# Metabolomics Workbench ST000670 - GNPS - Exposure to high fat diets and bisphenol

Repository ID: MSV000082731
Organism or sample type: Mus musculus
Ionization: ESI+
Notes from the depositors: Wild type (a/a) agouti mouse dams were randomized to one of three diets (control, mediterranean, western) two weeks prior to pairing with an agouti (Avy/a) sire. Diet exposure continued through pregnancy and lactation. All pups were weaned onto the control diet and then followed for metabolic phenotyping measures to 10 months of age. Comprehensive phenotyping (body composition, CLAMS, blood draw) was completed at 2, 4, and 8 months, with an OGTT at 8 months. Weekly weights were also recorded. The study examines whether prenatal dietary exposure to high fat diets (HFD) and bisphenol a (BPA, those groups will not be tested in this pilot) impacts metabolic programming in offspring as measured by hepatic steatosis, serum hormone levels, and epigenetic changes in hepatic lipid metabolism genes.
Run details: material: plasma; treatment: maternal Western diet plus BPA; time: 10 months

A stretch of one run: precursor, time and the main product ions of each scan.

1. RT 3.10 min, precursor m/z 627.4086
165.0905,35
166.0957,3
219.1734,70
429.3793,3
431.3886,100
432.3930,6
433.3955,5
434.4010,6
567.2424,3
607.4161,13
610.3849,2
610.4170,3
624.4463,54
627.4146,43

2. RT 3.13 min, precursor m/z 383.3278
323.2271,15
341.2370,100
355.2506,3
359.2475,67
367.2812,9
373.2580,3
377.2559,3
381.2284,2
381.2970,25
383.3304,91

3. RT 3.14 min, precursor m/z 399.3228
199.0709,4
269.1904,4
299.1632,7
323.2358,5
336.3151,4
336.3346,4
341.2363,100
341.2640,4
355.2470,10
359.2460,77
364.2514,5
373.2618,5
377.2521,4
381.3095,18
383.2514,15
383.2825,24
383.3321,93
399.3241,57

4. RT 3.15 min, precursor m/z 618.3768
184.0720,42
534.3871,4
552.4003,100
553.2620,3
559.1704,2

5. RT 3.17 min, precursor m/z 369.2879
253.2516,13
271.2610,3
327.2885,81
345.2997,18
345.3235,3
351.3050,5
362.3271,4
369.2866,100

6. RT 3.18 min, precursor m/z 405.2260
253.2514,6
271.2599,2
323.2320,4
327.2879,43
341.2355,12
345.2994,12
359.2447,14
362.3331,4
369.2626,4
369.2858,100
405.2285,11

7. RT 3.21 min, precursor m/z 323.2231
56.9686,10
59.0628,5
71.9507,5
149.1396,10
260.1149,14
302.1971,4
302.3037,57
323.2245,100

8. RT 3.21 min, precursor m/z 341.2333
59.0624,2
152.0571,1
255.1210,1
302.3053,3
323.1162,3
323.1467,2
323.2253,8
323.2507,2
341.2354,100

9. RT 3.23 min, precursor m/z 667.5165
309.2070,3
323.2208,2
327.2215,8
341.2362,12
341.3080,6
345.2299,7
359.2479,9
383.2477,4
401.2539,2
485.2631,2
487.2788,45
496.3344,2
544.3381,3
546.3533,100
607.4922,15
625.5167,2
667.5158,90

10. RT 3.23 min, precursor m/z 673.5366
327.2198,12
329.2429,100
341.2372,12
345.2332,9
359.2457,9
367.2829,19
383.2464,3
389.2633,4
487.2807,9
546.3535,22
607.4958,8
607.5323,2
631.5115,4
667.5170,63
673.5364,63

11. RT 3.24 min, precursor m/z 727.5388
309.2110,2
327.2205,7
341.2359,6
345.2322,5
359.2477,3
383.2482,8
443.2686,21
607.4977,9
667.5195,93
685.5275,2
700.4509,4
719.5621,100
727.5409,8

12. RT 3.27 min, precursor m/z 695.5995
350.3029,5
351.3074,100
580.5378,3
602.3545,59
695.5994,25
